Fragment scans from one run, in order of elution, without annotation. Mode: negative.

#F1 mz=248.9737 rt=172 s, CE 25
112.9849 -> 100
180.9117 -> 15
180.9229 -> 10
248.9739 -> 83

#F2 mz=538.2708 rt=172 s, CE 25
174.9561 -> 17
247.8048 -> 9
278.9170 -> 11
283.2654 -> 100
392.3751 -> 9
480.3137 -> 71
538.2714 -> 29

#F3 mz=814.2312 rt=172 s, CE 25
99.0025 -> 68
104.8609 -> 59
111.8464 -> 54
112.9849 -> 62
174.9558 -> 96
372.9221 -> 74
564.2637 -> 100

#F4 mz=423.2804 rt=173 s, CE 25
131.9904 -> 3
135.1123 -> 3
154.1139 -> 3
218.9509 -> 4
218.9823 -> 9
278.9130 -> 3
308.8928 -> 4
423.2809 -> 100

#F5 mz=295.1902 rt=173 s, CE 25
130.9833 -> 9
158.9782 -> 83
164.9271 -> 19
174.9562 -> 9
180.9221 -> 7
226.9670 -> 5
227.2021 -> 100
248.9103 -> 10
266.9030 -> 5
295.1902 -> 32

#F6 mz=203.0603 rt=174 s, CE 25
114.9382 -> 8
118.9658 -> 9
156.9987 -> 4
161.0130 -> 100
203.0605 -> 23

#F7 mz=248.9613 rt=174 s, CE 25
112.9849 -> 100
180.9122 -> 16
180.9238 -> 9

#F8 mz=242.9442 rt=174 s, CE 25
146.9608 -> 26
174.9559 -> 100

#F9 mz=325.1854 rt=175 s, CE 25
108.9231 -> 3
144.9428 -> 4
145.9410 -> 3
146.9603 -> 3
174.7887 -> 1
174.9563 -> 6
178.9484 -> 2
188.9321 -> 2
188.9498 -> 1
189.0082 -> 9
210.9503 -> 1
213.8578 -> 3
252.8783 -> 1
256.9106 -> 2
280.8765 -> 1
282.8811 -> 2
296.8691 -> 3
325.1853 -> 100

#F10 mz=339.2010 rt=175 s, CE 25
112.9846 -> 3
114.9373 -> 2
134.9764 -> 2
146.9375 -> 3
158.9281 -> 5
186.9269 -> 2
215.0350 -> 3
215.0542 -> 3
270.8951 -> 2
271.2285 -> 15
288.9031 -> 2
292.9142 -> 5
301.9462 -> 2
310.9256 -> 3
339.2010 -> 100

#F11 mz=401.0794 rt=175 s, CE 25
96.9592 -> 10
103.0856 -> 8
112.9849 -> 76
174.9559 -> 29
180.9732 -> 21
214.0884 -> 27
248.9067 -> 23
264.8753 -> 10
264.9383 -> 14
269.3079 -> 9
313.0996 -> 47
313.1823 -> 16
331.1100 -> 100
333.0030 -> 14
357.0885 -> 78
357.1721 -> 12

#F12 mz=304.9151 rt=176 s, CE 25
146.9608 -> 17
174.9559 -> 100

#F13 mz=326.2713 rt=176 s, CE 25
77.1034 -> 9
102.9481 -> 16
134.9979 -> 9
145.9414 -> 13
146.9383 -> 100
174.9555 -> 60
189.9321 -> 14
190.9284 -> 43
306.8495 -> 10

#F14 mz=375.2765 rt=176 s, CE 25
102.9560 -> 31
112.9853 -> 15
144.9405 -> 10
174.9565 -> 24
183.9132 -> 15
291.0924 -> 91
331.1103 -> 14
332.7483 -> 14
359.1557 -> 100

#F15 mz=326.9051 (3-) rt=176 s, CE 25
102.9478 -> 11
112.9850 -> 5
146.9381 -> 100
174.9560 -> 69
190.9285 -> 94
213.7754 -> 7
242.9457 -> 6
282.8536 -> 5
283.2447 -> 6
298.8566 -> 4
308.8915 -> 5

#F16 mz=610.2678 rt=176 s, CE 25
108.9425 -> 19
112.9852 -> 17
115.1274 -> 15
124.9998 -> 13
174.9554 -> 16
215.0220 -> 26
298.0010 -> 44
564.2634 -> 100

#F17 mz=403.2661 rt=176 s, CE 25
110.9423 -> 3
112.9847 -> 7
121.9758 -> 2
132.0005 -> 3
154.9323 -> 7
174.9558 -> 5
198.9224 -> 7
403.2654 -> 100

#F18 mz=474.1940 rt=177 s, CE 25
103.9195 -> 11
146.9747 -> 20
190.9649 -> 100
222.9547 -> 7
313.1841 -> 25
338.8842 -> 6
357.1754 -> 61
401.1646 -> 50
416.2840 -> 7
474.1945 -> 27

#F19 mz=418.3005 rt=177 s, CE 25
140.0114 -> 4
174.9560 -> 7
214.1351 -> 9
223.0476 -> 3
301.9466 -> 4
304.9153 -> 5
329.1479 -> 3
418.3015 -> 100

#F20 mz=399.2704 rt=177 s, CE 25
119.9009 -> 8
174.9565 -> 25
194.9250 -> 19
262.9392 -> 100
263.1860 -> 9
263.9409 -> 12
264.2384 -> 10
271.2685 -> 11
321.2923 -> 54
353.2841 -> 16
355.1594 -> 14
365.2824 -> 97

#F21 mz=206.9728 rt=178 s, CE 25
118.9924 -> 14
162.9826 -> 100
206.9729 -> 49

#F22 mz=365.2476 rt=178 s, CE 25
146.9619 -> 21
156.0199 -> 20
160.9763 -> 71
174.9565 -> 100
214.2353 -> 29
228.9664 -> 34
235.9272 -> 41
280.3280 -> 20
297.2457 -> 32
321.2932 -> 100

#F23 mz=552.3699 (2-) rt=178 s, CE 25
201.3116 -> 4
217.5832 -> 6
224.0717 -> 4
280.9214 -> 12
348.9080 -> 8
416.9016 -> 5
492.3479 -> 100
955.2236 -> 4

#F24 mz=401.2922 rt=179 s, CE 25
112.9850 -> 66
174.9565 -> 16
180.9727 -> 10
248.9064 -> 8
264.9384 -> 18
313.0978 -> 46
313.1842 -> 42
331.1095 -> 100
333.0045 -> 17
357.0896 -> 63
357.1764 -> 30
370.2464 -> 8

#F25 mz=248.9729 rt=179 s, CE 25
112.9849 -> 100
180.9120 -> 14
180.9234 -> 9
248.9740 -> 37

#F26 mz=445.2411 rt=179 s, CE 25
145.0086 -> 8
174.9571 -> 5
178.9492 -> 4
188.9984 -> 37
214.2603 -> 9
308.8985 -> 12
326.9046 -> 5
330.8845 -> 3
420.0652 -> 3
445.2421 -> 100

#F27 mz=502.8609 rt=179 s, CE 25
158.9789 -> 6
174.9559 -> 56
196.0419 -> 5
214.0174 -> 17
304.9146 -> 100
374.9639 -> 6
403.7607 -> 5
434.8737 -> 14
435.2894 -> 26

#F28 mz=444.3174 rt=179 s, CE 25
93.9888 -> 3
137.1670 -> 3
214.7484 -> 10
308.9026 -> 4
444.3164 -> 100

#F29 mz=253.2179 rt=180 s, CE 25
122.9848 -> 1
253.2180 -> 100

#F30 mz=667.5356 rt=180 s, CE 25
255.2338 -> 100
256.2371 -> 5
667.5359 -> 23

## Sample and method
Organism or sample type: Homo sapiens
MS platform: ABI Sciex 6600 TripleTOF
Study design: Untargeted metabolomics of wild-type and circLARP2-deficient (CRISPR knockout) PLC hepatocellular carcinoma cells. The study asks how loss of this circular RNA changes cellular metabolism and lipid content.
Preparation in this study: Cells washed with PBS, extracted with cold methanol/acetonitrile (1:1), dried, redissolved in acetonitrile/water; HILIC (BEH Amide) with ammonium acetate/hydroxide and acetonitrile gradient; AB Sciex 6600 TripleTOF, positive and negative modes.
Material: Cultured cells
Strain: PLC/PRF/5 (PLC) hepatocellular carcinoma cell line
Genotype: circLARP2 knockout
Sample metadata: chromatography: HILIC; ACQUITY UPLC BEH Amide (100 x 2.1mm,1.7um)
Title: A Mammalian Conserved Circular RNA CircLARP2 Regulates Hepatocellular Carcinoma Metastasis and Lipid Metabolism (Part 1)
